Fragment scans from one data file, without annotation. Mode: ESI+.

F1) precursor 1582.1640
• 184.074   100
• 185.077   3
• 707.176   3
• 782.570   4
• 786.602   2
• 808.586   2

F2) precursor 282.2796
• 184.074   100
• 185.077   4

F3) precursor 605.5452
• 184.074   100
• 185.077   4

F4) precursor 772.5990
• 184.074   100
• 185.077   3

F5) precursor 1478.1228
• 184.074   100
• 185.077   3
• 707.177   4
• 760.586   3
• 782.570   4
• 786.601   2
• 808.587   2

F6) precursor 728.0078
• 102.128   4
• 184.074   100
• 185.077   3
• 707.177   4

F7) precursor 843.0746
• 102.128   4
• 184.074   100
• 185.077   3
• 707.177   4
• 760.586   3
• 782.570   4
• 786.601   2
• 808.587   2

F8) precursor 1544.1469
• 184.074   100
• 185.077   4
• 707.177   4
• 760.585   3
• 782.571   4
• 786.602   2
• 808.586   3

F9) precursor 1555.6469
• 184.074   100
• 185.077   4
• 707.177   4
• 760.585   3
• 782.571   4
• 786.602   2
• 808.586   3

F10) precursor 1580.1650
• 184.074   100
• 185.077   4
• 707.177   4
• 760.585   3
• 782.571   4
• 786.602   2
• 808.586   3

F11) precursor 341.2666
• 59.061   10
• 69.071   7
• 71.086   16
• 73.048   9
• 83.086   8
• 85.102   11
• 90.977   15
• 102.128   96
• 146.983   18
• 157.085   5
• 164.010   3
• 185.077   100
• 281.053   2

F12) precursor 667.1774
• 184.074   100
• 185.077   4

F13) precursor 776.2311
• 184.074   100
• 185.077   4

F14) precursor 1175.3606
• 95.086   3
• 146.983   15
• 575.503   3
• 577.516   4
• 597.480   3
• 599.492   7
• 695.460   3
• 707.177   100
• 721.477   5
• 732.557   15
• 745.478   2
• 746.603   3
• 749.510   7
• 751.522   5
• 756.554   5
• 760.585   59
• 766.579   4
• 768.586   10
• 780.556   31
• 781.196   28
• 782.571   92
• 796.553   4
• 804.555   9
• 808.586   61
• 810.599   34
• 832.586   3
• 834.601   7
• 836.617   5

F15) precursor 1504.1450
• 184.074   100
• 185.077   4
• 786.602   2

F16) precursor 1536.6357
• 184.074   100
• 185.077   4
• 782.571   4
• 786.602   2
• 808.586   3

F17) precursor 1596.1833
• 184.074   100
• 185.077   4
• 707.177   4
• 760.585   3
• 782.571   4
• 786.602   2
• 808.586   3

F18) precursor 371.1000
• 59.060   11
• 69.071   8
• 71.086   18
• 73.047   11
• 83.086   8
• 90.977   16
• 102.128   100
• 157.085   6
• 281.053   3
• 355.071   5
• 357.149   14
• 361.276   3

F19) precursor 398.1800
• 102.128   4
• 184.074   100
• 185.077   4

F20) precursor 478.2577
• 102.128   4
• 184.074   100
• 185.077   4

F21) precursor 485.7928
• 102.128   4
• 184.074   100
• 185.077   4

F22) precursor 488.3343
• 184.074   100
• 185.077   4

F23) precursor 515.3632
• 102.128   4
• 184.074   100
• 185.077   4

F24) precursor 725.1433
• 59.061   8
• 69.071   6
• 73.048   8
• 83.086   6
• 90.977   13
• 281.053   2
• 353.267   2
• 355.071   4
• 357.149   12
• 361.275   2
• 385.275   4
• 520.328   7
• 520.828   4
• 599.492   7
• 625.398   6
• 669.425   5
• 707.177   100
• 710.481   6
• 723.492   11

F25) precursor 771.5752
• 184.074   100
• 185.077   4
• 707.177   5
• 760.586   3

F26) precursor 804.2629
• 184.074   100
• 185.077   4
• 782.571   4
• 786.602   2

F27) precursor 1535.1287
• 184.074   100
• 185.077   4
• 707.177   5
• 760.585   3
• 782.571   4
• 786.601   2
• 808.586   3

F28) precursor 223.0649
• 184.074   100
• 185.077   4

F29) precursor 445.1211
• 184.074   100
• 185.077   4

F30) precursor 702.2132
• 184.074   100
• 185.077   4

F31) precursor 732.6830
• 102.128   4
• 184.074   100
• 185.077   4
• 707.177   5

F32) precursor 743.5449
• 69.070   7
• 85.102   9
• 86.097   21
• 90.977   13
• 146.983   14
• 339.291   7
• 353.267   4
• 357.149   12
• 385.275   4
• 575.503   3
• 577.517   3
• 581.371   3
• 599.493   7
• 603.534   5
• 625.400   5
• 669.424   7
• 695.462   3
• 707.177   100
• 713.451   3
• 721.477   5
• 723.491   12
• 732.557   15

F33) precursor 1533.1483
• 184.074   100
• 185.078   4
• 707.177   4
• 782.570   4
• 786.601   2
• 808.586   3

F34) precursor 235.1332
• 184.074   100
• 185.078   4

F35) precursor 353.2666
• 184.074   100
• 185.078   4

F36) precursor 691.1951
• 184.074   100
• 185.078   4

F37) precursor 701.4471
• 102.128   4
• 184.074   100
• 185.078   4

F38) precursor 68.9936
• 56.943   14
• 57.071   100

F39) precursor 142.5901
• 57.071   2
• 66.020   5
• 68.983   17
• 70.066   8
• 84.045   2
• 84.082   29
• 84.960   100
• 89.061   3
• 110.072   3
• 129.103   2

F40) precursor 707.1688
• 59.060   9
• 73.047   8
• 90.977   13
• 146.983   15
• 184.111   21
• 184.140   4
• 185.078   77
• 281.053   3
• 339.291   6
• 353.267   5
• 361.276   2
• 385.276   3
• 571.468   2
• 577.518   3
• 581.372   3
• 599.492   7
• 625.399   6
• 625.511   6
• 669.425   5
• 707.177   100

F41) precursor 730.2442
• 184.074   100
• 185.078   3
• 707.177   4

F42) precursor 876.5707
• 71.086   15
• 85.102   10
• 86.097   22
• 90.977   13
• 102.128   85
• 146.983   15
• 357.149   12
• 445.317   11
• 489.343   16
• 533.371   20
• 577.397   20
• 621.424   20
• 665.449   22
• 707.177   100
• 709.477   23
• 723.492   13
• 732.556   15
• 753.503   36
• 760.585   61
• 768.588   10
• 780.555   32
• 781.197   26
• 782.570   92
• 786.601   38
• 797.531   16
• 808.586   60
• 810.599   43
• 841.556   10

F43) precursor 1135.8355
• 184.074   100
• 185.077   3
• 707.177   4
• 760.586   3
• 782.571   4
• 786.601   2
• 808.586   4

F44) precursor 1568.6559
• 184.074   100
• 185.077   3
• 707.177   4
• 760.586   3
• 782.571   4
• 786.601   2
• 808.586   4

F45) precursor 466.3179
• 184.074   100
• 185.077   3

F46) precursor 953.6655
• 184.074   100
• 185.077   4
• 707.177   5
• 760.585   3
• 782.571   4
• 786.601   2
• 808.586   3

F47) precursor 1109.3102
• 86.097   23
• 90.977   14
• 146.983   17
• 185.077   91
• 339.291   7
• 357.149   13
• 599.493   8
• 605.550   10
• 625.511   11
• 669.425   8
• 707.177   100
• 723.490   14
• 732.556   17
• 749.510   8
• 754.526   25
• 758.572   32
• 760.585   67
• 768.585   15
• 780.555   34
• 782.570   98
• 786.602   59
• 806.571   8
• 808.586   63
• 810.601   44
• 834.602   7
• 995.623   8
• 1039.650   13
• 1083.673   12

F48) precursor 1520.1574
• 184.074   100
• 185.077   3
• 760.585   3
• 782.570   4
• 786.600   2
• 808.585   2

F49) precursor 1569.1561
• 184.074   100
• 185.077   4
• 707.176   4
• 760.585   3
• 782.570   4
• 786.602   2
• 808.587   4

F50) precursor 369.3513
• 67.055   2
• 90.977   85
• 93.071   2
• 109.102   9
• 121.101   4
• 123.117   3
• 135.118   4
• 146.983   100
• 147.118   7
• 161.133   4
• 164.010   14
• 187.039   3
• 357.149   81
• 358.152   5
• 361.276   16

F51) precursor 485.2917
• 184.074   100
• 185.078   4
